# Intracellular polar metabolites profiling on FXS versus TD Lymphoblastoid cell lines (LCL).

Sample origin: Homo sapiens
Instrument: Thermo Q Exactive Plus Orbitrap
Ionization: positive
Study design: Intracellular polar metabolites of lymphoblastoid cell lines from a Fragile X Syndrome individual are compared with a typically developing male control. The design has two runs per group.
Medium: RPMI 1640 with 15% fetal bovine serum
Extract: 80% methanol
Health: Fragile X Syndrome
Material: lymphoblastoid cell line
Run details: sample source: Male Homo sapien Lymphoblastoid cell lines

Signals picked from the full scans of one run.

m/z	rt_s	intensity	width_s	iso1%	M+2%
130.154	875	9.8e4	25	-	-
126.103	875	3.4e4	53	-	-
290.269	875	3.1e4	37	-	-
148.112	876	3.1e4	38	-	-
258.206	876	2.9e4	42	-	-
88.079	876	2.5e4	12	-	-
318.191	876	2.2e4	18	-	-
213.148	878	3.6e4	79	-	-
142.052	878	3.4e4	19	-	-
245.136	879	3.6e4	16	-	-
200.143	879	3.1e4	20	-	-
126.078	879	3.1e4	13	-	-
157.028	879	2.9e4	22	-	-
202.921	879	2.9e4	10	-	-
165.102	881	3.3e4	86	-	-
111.081	881	3.1e4	54	-	-
131.165	882	5.0e4	73	-	-
134.096	882	3.4e4	23	-	-
226.936	882	2.7e4	22	-	-
95.050	882	2.7e4	34	-	-
313.175	882	2.7e4	9	-	-
208.133	883	3.8e4	114	-	-
223.118	883	3.5e4	18	-	-
215.223	883	3.4e4	44	-	-
186.912	883	2.8e4	22	-	-
169.097	883	2.8e4	19	-	-
192.102	883	2.7e4	54	-	-
182.023	883	2.7e4	98	-	-
214.143	883	2.3e4	13	-	-
828.422	885	4.1e4	10	-	-
143.107	885	3.0e4	118	-	-
218.139	885	3.0e4	28	-	-
171.142	885	2.5e4	19	-	-
140.071	885	2.2e4	10	-	-
709.790	886	5.8e4	41	-	-
88.079	886	2.8e4	13	-	-
130.144	888	3.8e4	31	-	-
190.159	888	3.1e4	35	-	-
210.149	888	3.1e4	20	-	-
223.180	888	3.0e4	57	-	-
175.090	888	2.4e4	31	-	-
107.071	888	2.2e4	9	-	-
176.143	889	2.9e4	37	-	-
117.091	889	2.8e4	15	-	-
286.958	892	4.1e4	37	-	-
289.162	892	3.1e4	50	-	-
225.185	892	3.1e4	7	-	-
204.086	892	2.5e4	18	-	-
186.185	892	2.2e4	9	-	-
298.237	892	2.1e4	16	-	-
212.105	894	4.2e4	10	-	-
112.112	894	3.8e4	231	-	-
133.076	894	3.3e4	23	-	-
87.056	894	3.1e4	88	-	-
178.086	894	2.9e4	45	-	-
221.074	894	2.9e4	25	-	-
252.144	894	2.8e4	19	-	-
273.167	894	2.8e4	18	-	-
182.154	894	2.7e4	25	-	-
383.217	894	2.7e4	28	-	-
197.128	894	2.6e4	26	-	-
142.052	895	2.9e4	32	-	-
220.169	895	2.7e4	38	-	-
165.091	897	2.7e4	66	-	-
828.254	898	3.7e4	42	-	-
124.044	898	3.7e4	26	-	-
237.169	898	3.4e4	61	-	-
169.097	898	2.8e4	51	-	-
170.154	898	2.7e4	16	-	-
183.149	898	2.6e4	13	-	-
145.101	898	2.4e4	9	-	-
236.164	902	3.7e4	45	-	-
131.165	904	3.5e4	15	-	-
182.190	904	3.1e4	9	-	-
198.017	904	2.6e4	20	-	-
238.180	904	2.6e4	16	-	-
114.111	905	2.7e4	26	-	-
204.123	905	2.5e4	16	-	-
190.122	905	2.4e4	12	-	-
290.268	907	2.9e4	10	-	-
223.169	908	3.8e4	57	-	-
252.144	908	2.4e4	10	-	-
212.105	910	3.7e4	9	-	-
160.133	910	3.5e4	28	-	-
135.080	910	3.4e4	53	-	-
136.950	910	3.2e4	28	-	-
210.149	910	3.2e4	38	-	-
221.017	910	3.0e4	15	-	-
176.143	910	2.9e4	19	-	-
203.183	910	2.8e4	20	-	-
246.242	910	2.8e4	18	-	-
827.919	910	2.7e4	19	-	-
173.128	911	4.6e4	79	-	-
124.044	911	4.1e4	12	-	-
389.345	911	2.9e4	47	-	-
187.144	911	2.8e4	35	-	-
289.161	913	5.0e4	10	-	-
233.078	913	4.1e4	18	-	-
171.101	913	3.6e4	6	-	-
284.206	913	3.3e4	7	-	-
212.086	913	3.2e4	16	-	-
219.983	913	2.8e4	31	-	-
186.185	913	2.5e4	15	-	-
223.154	913	2.5e4	9	-	-
183.185	913	2.3e4	10	-	-
288.253	913	2.2e4	18	-	-
110.097	914	3.6e4	54	-	-
125.082	914	3.5e4	112	-	-
195.974	914	3.3e4	67	-	-
228.123	914	3.2e4	37	-	-
218.138	914	2.9e4	19	-	-
251.164	914	2.6e4	18	-	-
149.132	914	2.1e4	16	-	-
92.071	914	2.0e4	15	-	-
73.085	916	3.5e4	127	-	-
212.128	916	3.0e4	38	-	-
313.175	916	2.7e4	16	-	-
192.102	916	2.6e4	29	-	-
131.165	917	3.9e4	13	-	-
103.095	918	3.6e4	80	-	-
828.253	918	3.5e4	12	-	-
828.420	918	3.0e4	10	-	-
152.100	920	3.4e4	89	-	-
270.206	920	3.1e4	32	-	-
213.148	920	3.1e4	13	-	-
126.077	920	2.9e4	16	-	-
215.094	920	2.7e4	35	-	-
150.112	920	2.6e4	10	-	-
130.154	921	9.7e4	51	-	-
124.044	921	4.2e4	12	-	-
228.195	921	2.8e4	48	-	-
377.228	921	2.3e4	7	-	-
198.128	921	1.9e4	10	-	-
131.165	923	5.4e4	41	-	-
828.087	924	4.1e4	37	-	-
182.154	924	3.0e4	13	-	-
202.921	924	2.6e4	28	-	-
251.164	924	2.4e4	13	-	-
157.028	926	3.3e4	42	-	-
429.278	926	3.2e4	48	-	-
102.055	926	2.9e4	23	-	-
114.111	926	2.5e4	20	-	-
383.217	927	3.0e4	20	-	-
318.191	927	2.9e4	15	-	-
187.107	927	2.7e4	25	-	-
134.096	927	2.4e4	22	-	-
252.144	929	2.7e4	10	-	-
154.097	929	2.0e4	16	-	-
271.226	930	2.6e4	25	-	-
223.169	930	2.5e4	15	-	-
272.222	932	3.5e4	15	-	-
258.206	932	3.4e4	20	-	-
117.074	932	3.1e4	13	-	-
229.235	932	2.9e4	23	-	-
117.091	932	2.8e4	51	-	-
151.075	932	2.5e4	9	-	-
111.081	933	3.4e4	19	-	-
197.017	933	2.8e4	9	-	-
238.180	933	2.7e4	32	-	-
130.154	936	9.5e4	16	-	-
828.255	936	5.6e4	10	-	-
130.174	936	3.5e4	12	-	-
130.144	936	3.0e4	22	-	-
140.070	936	2.3e4	18	-	-
133.076	936	2.1e4	12	-	-
217.950	937	2.9e4	13	-	-
178.086	937	2.7e4	26	-	-
256.190	937	2.7e4	28	-	-
256.154	937	2.2e4	10	-	-
144.065	939	3.5e4	29	-	-
202.167	939	3.4e4	53	-	-
216.159	939	3.1e4	73	-	-
259.190	939	2.9e4	12	-	-
160.133	939	2.7e4	6	-	-
197.153	939	2.6e4	34	-	-
358.233	940	3.7e4	148	-	-
92.071	940	2.7e4	18	-	-
200.201	940	2.3e4	25	-	-
181.097	942	2.8e4	12	-	-
827.919	942	2.2e4	10	-	-
212.084	943	4.2e4	104	-	-
222.149	943	3.3e4	148	-	-
236.149	943	2.8e4	19	-	-
130.154	945	9.8e4	23	-	-
168.946	945	2.6e4	10	-	-
157.079	946	3.5e4	22	-	-
203.175	946	3.2e4	20	-	-
237.169	946	3.1e4	77	-	-
196.133	946	3.0e4	19	-	-
186.185	946	2.9e4	13	-	-
148.112	946	2.8e4	29	-	-
171.138	946	2.8e4	35	-	-
214.143	948	2.9e4	15	-	-
183.113	948	2.6e4	16	-	-
147.055	948	2.3e4	20	-	-
709.790	949	5.5e4	37	-	-
87.056	949	3.1e4	41	-	-
182.023	949	2.8e4	42	-	-
153.127	949	2.3e4	10	-	-
127.075	951	2.4e4	12	-	-
252.144	951	2.4e4	16	-	-
285.200	952	4.4e4	177	-	-
130.173	952	4.0e4	16	-	-
127.112	952	3.3e4	48	-	-
114.111	952	2.8e4	16	-	-
197.017	952	2.7e4	10	-	-
185.128	952	2.7e4	16	-	-
167.081	952	2.6e4	12	-	-
178.086	952	2.5e4	19	-	-
134.060	952	2.5e4	28	-	-
199.041	952	2.1e4	19	-	-
221.074	954	4.1e4	61	-	-
256.154	954	3.2e4	10	-	-
140.143	954	3.1e4	32	-	-
195.974	954	3.1e4	29	-	-
161.111	955	3.8e4	207	-	-
130.168	955	2.7e4	16	-	-
88.079	956	3.3e4	10	-	-
170.154	956	3.0e4	22	-	-
221.023	958	3.9e4	196	-	-
197.117	958	3.3e4	20	-	-
126.128	958	3.1e4	36	-	-
124.052	958	3.0e4	48	-	-
219.983	958	2.8e4	15	-	-
130.143	958	2.6e4	18	-	-
318.191	958	2.5e4	15	-	-
183.185	958	2.5e4	25	-	-
198.128	958	2.3e4	15	-	-
212.105	959	3.1e4	15	-	-
225.196	961	4.7e4	320	-	-
123.092	961	2.8e4	20	-	-
203.183	961	2.5e4	9	-	-
251.164	962	3.1e4	26	-	-
377.228	962	2.7e4	22	-	-
313.175	964	2.9e4	45	-	-
217.950	964	2.8e4	23	-	-
295.226	965	3.2e4	9	-	-
256.190	965	2.6e4	26	-	-
828.253	967	3.2e4	15	-	-
190.122	967	2.9e4	22	-	-
88.048	967	2.8e4	32	-	-
130.154	968	1.2e5	34	-	-
400.243	968	3.8e4	54	-	-
213.148	968	3.5e4	50	-	-
238.180	968	3.0e4	25	-	-
196.133	968	2.8e4	15	-	-
246.242	968	2.4e4	12	-	-
258.206	970	3.7e4	22	-	-
190.159	970	3.0e4	22	-	-
124.052	970	2.5e4	6	-	-
200.201	971	2.9e4	22	-	-
179.118	971	2.4e4	15	-	-
130.144	973	4.2e4	15	-	-
204.226	973	3.2e4	18	-	-
429.278	973	2.7e4	9	-	-
133.076	973	2.6e4	20	-	-
270.206	973	2.5e4	15	-	-
288.253	973	2.5e4	13	-	-
316.284	973	2.2e4	18	-	-
197.017	974	3.4e4	19	-	-
254.175	974	3.0e4	12	-	-
185.128	974	2.5e4	15	-	-
116.082	975	2.7e4	18	-	-
218.949	980	2.4e4	10	-	-
